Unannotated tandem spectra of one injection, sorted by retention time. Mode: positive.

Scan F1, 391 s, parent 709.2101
709.2096 | 999
639.1684 | 53
707.2006 | 28
640.1714 | 21
679.1972 | 15
638.1701 | 11
369.1143 | 9
680.2018 | 7
641.1698 | 6
706.2017 | 5

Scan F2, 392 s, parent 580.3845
580.3854 | 999
404.2446 | 319
302.1746 | 292
478.3184 | 237
362.2332 | 179
330.1696 | 165
348.1807 | 146
376.2482 | 116
524.3227 | 111
303.1777 | 95
479.3224 | 88
202.1225 | 83
405.2451 | 74
422.2553 | 73
274.1074 | 69
228.1023 | 67
246.1133 | 62
200.1066 | 61
363.2346 | 50
506.3118 | 50
349.1832 | 48
288.1585 | 42

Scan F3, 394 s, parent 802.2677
799.5087 | 999
800.5112 | 625
802.2698 | 455
407.2403 | 59
663.4078 | 57
123.0410 | 47
279.1572 | 46

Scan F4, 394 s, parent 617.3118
341.1029 | 999
313.1062 | 185
343.1179 | 177
342.1048 | 164
617.3119 | 121
326.0804 | 48

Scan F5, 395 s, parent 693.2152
693.2155 | 999
691.2001 | 42
625.1537 | 10
690.2044 | 7

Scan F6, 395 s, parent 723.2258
723.2263 | 999
385.1108 | 34
693.1782 | 23
721.2405 | 19
708.2031 | 18
707.2000 | 12
653.1846 | 10
367.1003 | 9
369.1186 | 9
694.1810 | 8
384.1128 | 8
665.1879 | 7
692.1854 | 7
386.1143 | 6
709.2036 | 6
279.1583 | 6
654.1867 | 5

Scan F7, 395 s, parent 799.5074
799.5088 | 999
407.2411 | 218
488.2986 | 179
663.4085 | 155
279.1576 | 146
664.4094 | 63
408.2470 | 56
489.3020 | 43
360.2159 | 30
743.4470 | 23
219.1238 | 20
797.4965 | 17
280.1602 | 17
151.0730 | 16
665.4103 | 15
490.3044 | 12
123.0412 | 11
409.2485 | 11
209.0804 | 10
361.2187 | 9
266.1489 | 9
367.0997 | 9

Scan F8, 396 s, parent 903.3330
452.1698 | 999
453.1726 | 305
393.1323 | 111
876.5438 | 89
279.1566 | 77
123.0407 | 69
421.1304 | 69
385.1127 | 51
197.0818 | 50
137.0585 | 47
367.1018 | 43
193.0856 | 42
369.1919 | 42

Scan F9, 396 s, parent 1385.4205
693.2153 | 999
694.2183 | 392
692.2176 | 228
695.2210 | 99

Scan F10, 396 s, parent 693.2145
693.2147 | 999
691.1987 | 64
690.2013 | 11

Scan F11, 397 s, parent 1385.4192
693.2141 | 999
694.2177 | 403
692.2163 | 228
695.2202 | 105

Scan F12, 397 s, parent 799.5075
799.5071 | 999
407.2404 | 423
488.2978 | 364
663.4070 | 113
408.2431 | 104
489.3015 | 92
664.4124 | 54
151.0715 | 35
219.1228 | 26
279.1552 | 26
490.3067 | 21
91.0394 | 19

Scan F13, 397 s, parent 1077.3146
719.2120 | 999
718.2141 | 398
720.2145 | 392
693.2124 | 175
732.4673 | 158
1059.3088 | 151
721.2145 | 106
1060.3090 | 94
1058.3069 | 87
694.2158 | 75
385.1096 | 70
717.2133 | 56
733.4726 | 53
692.2203 | 45

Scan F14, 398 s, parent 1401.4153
693.2137 | 999
694.2176 | 385
692.2152 | 252
691.1992 | 99
695.2217 | 94
709.2093 | 84

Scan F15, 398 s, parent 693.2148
693.2149 | 999
691.1985 | 66
690.2022 | 11

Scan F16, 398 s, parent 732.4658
732.4656 | 999
730.4496 | 111
676.4026 | 49
677.4048 | 19
674.3852 | 7
602.3303 | 6

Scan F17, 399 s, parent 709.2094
709.2088 | 999
369.1143 | 522
368.1176 | 133
691.1978 | 121
330.1341 | 117
376.1394 | 105
370.1177 | 102
284.1282 | 88
302.1387 | 82
348.1447 | 80
386.1958 | 60
341.1018 | 53
286.1438 | 52
692.2012 | 46
707.2243 | 36
358.1267 | 34
312.1229 | 31
647.2114 | 29
690.1998 | 28
394.1496 | 28
367.0994 | 27
663.2023 | 27

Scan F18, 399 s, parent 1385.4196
693.2148 | 999
694.2173 | 407
692.2169 | 244
695.2201 | 112

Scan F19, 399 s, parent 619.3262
341.1023 | 999
619.3273 | 258
342.1057 | 204
313.1071 | 167
343.1164 | 144
601.3157 | 47
353.1381 | 44
326.0780 | 41

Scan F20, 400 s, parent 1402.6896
693.2139 | 999
694.2177 | 441
692.2164 | 236
695.2220 | 110
691.1978 | 93
709.2097 | 79

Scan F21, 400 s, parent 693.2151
693.2158 | 999
691.1998 | 66
690.2031 | 11

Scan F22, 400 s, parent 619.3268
341.1027 | 999
619.3277 | 234
342.1061 | 205
313.1078 | 183
343.1170 | 148
353.1387 | 50
326.0790 | 48
601.3165 | 42

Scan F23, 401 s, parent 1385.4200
693.2156 | 999
694.2186 | 407
692.2181 | 240
695.2219 | 102

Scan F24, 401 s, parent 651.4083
651.4091 | 999
649.3939 | 514
357.1349 | 192
595.3453 | 59
593.3283 | 51
341.1055 | 44
279.1581 | 33
596.3518 | 25

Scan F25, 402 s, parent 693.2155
693.2157 | 999
691.2001 | 49
690.2036 | 9

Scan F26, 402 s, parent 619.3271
341.1028 | 999
342.1059 | 209
619.3273 | 180
313.1075 | 170
343.1166 | 125
326.0788 | 42

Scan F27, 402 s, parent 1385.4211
693.2153 | 999
694.2189 | 382
692.2184 | 228
695.2224 | 98

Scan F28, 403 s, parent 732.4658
732.4658 | 999
730.4504 | 243
676.4031 | 60
341.1066 | 56
123.0416 | 42
674.3862 | 29
255.1197 | 28
615.2895 | 25
137.0603 | 22
181.0828 | 21
364.0936 | 21
197.0777 | 20
329.1573 | 19
342.1103 | 18
237.1084 | 18
407.2419 | 18
209.0775 | 17
379.1171 | 17
195.0988 | 17
239.1199 | 16
223.0914 | 14
713.1763 | 14

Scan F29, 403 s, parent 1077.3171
719.2116 | 999
718.2161 | 380
720.2136 | 308
693.2091 | 153
1059.3068 | 147
721.2144 | 107
1060.3097 | 82
1058.3030 | 75
717.2139 | 64
694.2167 | 63
385.1086 | 63
1057.3002 | 42
716.1967 | 41

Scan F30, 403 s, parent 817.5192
817.5205 | 999
815.2867 | 251
814.5293 | 88
137.0583 | 71
123.0416 | 63
237.1111 | 57
691.2390 | 52
255.1235 | 46
341.1002 | 43
209.0795 | 43
491.3333 | 41
761.4631 | 38
267.1231 | 36
360.2110 | 34
407.2401 | 34
265.1093 | 32
197.0784 | 31
381.1922 | 31
177.0882 | 31
253.1435 | 31
221.1162 | 30
181.0793 | 29

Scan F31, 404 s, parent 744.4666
744.4664 | 999
688.4042 | 59
690.4189 | 33
689.4097 | 25
691.4207 | 12
632.3426 | 8
390.1543 | 7
614.3344 | 6
344.1480 | 6
616.3432 | 6
362.1620 | 6
123.0412 | 5

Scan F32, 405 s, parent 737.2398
737.2415 | 999
735.4666 | 191
383.1272 | 112
344.1480 | 68
721.2125 | 48
722.2133 | 40
382.1354 | 36
360.1447 | 35
298.1468 | 35
693.2136 | 34
209.0812 | 32
388.1379 | 32
384.1318 | 29
390.1544 | 27
362.1618 | 26
123.0415 | 23
707.1953 | 23
398.1974 | 21
341.1046 | 21
518.2761 | 21
706.2015 | 20
342.1334 | 20

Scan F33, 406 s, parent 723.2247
723.2256 | 999
693.2057 | 32
721.2122 | 31
385.1109 | 29
383.1305 | 21
694.2126 | 15
708.2025 | 15
343.1173 | 10
720.2112 | 9
384.1213 | 8
692.1964 | 8
341.1030 | 7
381.0930 | 7
363.0829 | 6
382.1342 | 6
707.2105 | 6
709.2084 | 6

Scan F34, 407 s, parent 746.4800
744.4660 | 999
746.4810 | 721
393.2977 | 121
407.2551 | 95
364.0928 | 92
663.4086 | 70
123.0414 | 61
377.3254 | 58
690.4194 | 47
688.4014 | 46
363.0819 | 45

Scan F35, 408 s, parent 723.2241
723.2249 | 999
721.2094 | 35
383.1296 | 31
693.2089 | 28
385.1096 | 18
708.2029 | 15
694.2149 | 11
384.1258 | 10
653.1835 | 8
381.0948 | 8
705.2109 | 8
720.2199 | 7
363.0786 | 7
382.1347 | 6
692.2004 | 6
709.2039 | 6

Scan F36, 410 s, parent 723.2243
723.2247 | 999
385.1101 | 206
383.1309 | 72
384.1138 | 57
386.1135 | 45
721.2106 | 40
693.2039 | 39
653.1841 | 31
381.0945 | 27
341.1036 | 25
382.1333 | 24
694.2198 | 21
367.0966 | 21
705.2162 | 21
363.0833 | 21
357.1153 | 20
708.2060 | 20
654.1841 | 16
323.0952 | 15
123.0406 | 12
343.1141 | 11
707.2003 | 11

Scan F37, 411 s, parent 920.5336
407.2408 | 999
549.3020 | 372
421.2210 | 315
408.2470 | 307
307.1478 | 246
266.1507 | 241
293.1368 | 238
550.3076 | 160
663.4080 | 140
821.4733 | 116
255.1193 | 114
279.1510 | 106
333.1702 | 105
195.0992 | 91
664.4142 | 86
917.5812 | 85
137.0559 | 78
197.0781 | 74
309.1645 | 73
918.5529 | 68
822.4764 | 68
253.1072 | 66

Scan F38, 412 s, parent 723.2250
723.2248 | 999
383.1291 | 111
385.1088 | 50
721.2108 | 44
693.2099 | 33
382.1323 | 31
705.2122 | 29
384.1270 | 27
708.1953 | 16
363.0863 | 16
653.1832 | 14
694.2188 | 14
706.2178 | 12
381.0915 | 11
386.1148 | 10
343.1154 | 10
367.1020 | 8
720.2256 | 8
704.2161 | 7
195.1004 | 7
707.2087 | 7
137.0559 | 7

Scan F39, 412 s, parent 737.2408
737.2408 | 999
383.1310 | 65
707.1954 | 37
722.2251 | 24
693.2077 | 24
735.4720 | 24
123.0408 | 23
382.1306 | 22
708.1968 | 19
209.0783 | 19
384.1321 | 18
721.2090 | 17
363.0827 | 17
179.1075 | 16
137.0538 | 15
255.1199 | 15
397.1812 | 15
271.1116 | 14
723.2223 | 14
211.0948 | 14
181.0840 | 13
267.1195 | 12

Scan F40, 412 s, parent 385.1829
367.0979 | 999
323.1020 | 913
255.1192 | 832
267.0468 | 667
308.0672 | 566
339.1048 | 560
283.0412 | 531
123.0407 | 407
179.0689 | 398
357.1160 | 391
137.0580 | 352
183.0610 | 310
341.1036 | 286
366.1026 | 268
295.1000 | 267
285.0409 | 227
281.0635 | 217
340.1071 | 200
282.0477 | 198
121.0615 | 187
338.1083 | 175
181.0821 | 173

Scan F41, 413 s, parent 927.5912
927.5926 | 999
407.2401 | 122
616.3838 | 114
279.1573 | 72
219.1225 | 52
663.4085 | 47
151.0725 | 37
617.3885 | 33
347.2079 | 32
408.2463 | 31
266.1463 | 30
91.0395 | 18
360.2160 | 15
488.2973 | 14
664.4107 | 13
535.3234 | 11
348.2096 | 11
925.5831 | 11
291.1422 | 9
123.0424 | 9
195.0980 | 9
363.0855 | 9

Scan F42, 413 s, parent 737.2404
737.2411 | 999
383.1285 | 93
722.2187 | 43
123.0410 | 39
382.1377 | 39
707.1952 | 39
137.0575 | 32
693.2166 | 31
253.1033 | 28
197.0789 | 25
384.1368 | 25
385.1884 | 23
721.2322 | 22
255.1219 | 21
193.0835 | 21
337.1626 | 20
295.1529 | 20
181.0833 | 18
307.1526 | 18
734.4724 | 18
329.1618 | 17
381.1849 | 17

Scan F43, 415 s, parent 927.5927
927.5941 | 999
407.2412 | 209
616.3839 | 185
617.3868 | 63
219.1224 | 53
408.2447 | 50
266.1490 | 42
279.1592 | 37
663.4065 | 33
151.0725 | 30
347.2095 | 23
664.4122 | 20
618.3929 | 15
360.2191 | 14
91.0395 | 12
488.2984 | 12
925.6166 | 10
280.1610 | 10
220.1263 | 9

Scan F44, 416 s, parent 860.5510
860.5508 | 999
858.5342 | 81
804.4862 | 24
805.4913 | 9

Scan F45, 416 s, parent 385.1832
323.0980 | 999
367.0990 | 853
255.1210 | 640
308.0698 | 605
339.1048 | 564
383.1303 | 506
267.0461 | 492
123.0408 | 436
341.1079 | 424
183.0641 | 422
357.1159 | 388
283.0414 | 383
121.0621 | 365
281.0544 | 318
181.0824 | 263
329.1238 | 252
253.1079 | 229
309.0719 | 197
340.1115 | 184
197.0800 | 183
137.0579 | 179
324.1105 | 161

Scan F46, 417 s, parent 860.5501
860.5500 | 999
858.5342 | 95
804.4865 | 29
805.4913 | 13

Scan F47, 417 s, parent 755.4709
755.4707 | 999
753.4579 | 53
699.4108 | 40
137.0580 | 22
237.1094 | 17
383.1306 | 17
267.1189 | 17
431.2052 | 16
369.1904 | 16
255.1213 | 15
209.0763 | 14
319.0816 | 14
301.0735 | 13
179.1069 | 13
375.1382 | 12
395.1691 | 12
255.0653 | 12
122.0968 | 11
123.0412 | 11
253.1035 | 11
341.1617 | 11
125.0222 | 11

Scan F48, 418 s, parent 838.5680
402.1562 | 999
458.2193 | 572
384.1447 | 538
448.1610 | 429
356.1507 | 352
420.1665 | 308
514.2785 | 293
504.2245 | 224
338.1389 | 222
403.1613 | 221
374.1605 | 216
430.1490 | 190
440.2062 | 149
449.1633 | 143
412.2144 | 128
328.1542 | 124
385.1490 | 119
532.2937 | 117
459.2223 | 117
515.2831 | 97
357.1521 | 90
476.2292 | 87

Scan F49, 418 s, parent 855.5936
804.4878 | 999
402.1527 | 949
802.4728 | 576
514.2812 | 530
448.1604 | 489
384.1447 | 448
458.2182 | 440
356.1481 | 415
504.2227 | 330
420.1640 | 296
430.1510 | 232
374.1615 | 223
803.4750 | 221
532.2867 | 218
403.1623 | 215
634.3619 | 194
449.1626 | 185
440.2074 | 183
459.2184 | 179
412.2130 | 168
635.3658 | 154
338.1418 | 151

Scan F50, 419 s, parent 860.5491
860.5481 | 999
858.5335 | 558
804.4865 | 33
802.4691 | 25

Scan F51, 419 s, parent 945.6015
945.6018 | 999
942.6119 | 29
889.5380 | 23
941.6058 | 21
943.6111 | 16
407.2389 | 14
123.0409 | 13
209.0779 | 13
311.1487 | 10
137.0585 | 10
195.1018 | 10
251.1282 | 9
223.0910 | 9
663.4139 | 9
427.2300 | 9
367.1835 | 9
471.2291 | 8
616.3854 | 8
408.2454 | 8
237.1459 | 8
383.1997 | 8
502.3030 | 8

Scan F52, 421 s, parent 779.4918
779.4909 | 999
777.4762 | 818
721.4135 | 42
723.4257 | 39

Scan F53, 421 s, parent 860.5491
860.5492 | 999
858.5356 | 128
804.4862 | 22
805.4899 | 12
123.0411 | 10
443.2262 | 7
357.1328 | 7
209.0750 | 6
383.1314 | 6
195.0967 | 6
197.0796 | 6
253.1426 | 6
239.1228 | 5
255.1172 | 5
251.1255 | 5
802.4697 | 5
237.1064 | 5

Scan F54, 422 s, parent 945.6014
945.6035 | 999
407.2403 | 45
942.6191 | 43
137.0556 | 32
255.1246 | 25
943.6006 | 25
211.0929 | 23
395.1704 | 22
941.6191 | 21
123.0398 | 21
423.1640 | 20
497.2814 | 17
247.0939 | 16
487.2300 | 16
889.5439 | 16
193.0817 | 15
195.1032 | 15
223.0960 | 15
239.0918 | 15
517.2631 | 14
351.1430 | 14
225.1032 | 14

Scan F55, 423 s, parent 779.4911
779.4929 | 999
777.4779 | 388
723.4316 | 36
721.4158 | 26

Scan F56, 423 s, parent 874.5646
874.5652 | 999
872.5502 | 886
816.4861 | 36

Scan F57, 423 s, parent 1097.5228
705.2150 | 999
706.2174 | 388
704.2183 | 257
707.2230 | 119
779.5012 | 88
780.4997 | 48

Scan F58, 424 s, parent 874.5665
874.5665 | 999
872.5515 | 883

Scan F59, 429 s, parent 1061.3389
705.2137 | 999
706.2172 | 566
704.2164 | 232
707.2206 | 163
791.4957 | 73

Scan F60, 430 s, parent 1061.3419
705.2151 | 999
706.2203 | 621
704.2164 | 262
707.2234 | 139
791.4919 | 118
792.4896 | 51

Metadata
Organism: Penicillium janczewskii
Instrument: impact HD
Preparation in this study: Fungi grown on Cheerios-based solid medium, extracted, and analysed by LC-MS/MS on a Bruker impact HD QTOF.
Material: fungal culture extract
Medium: Cheerios-based medium
Study: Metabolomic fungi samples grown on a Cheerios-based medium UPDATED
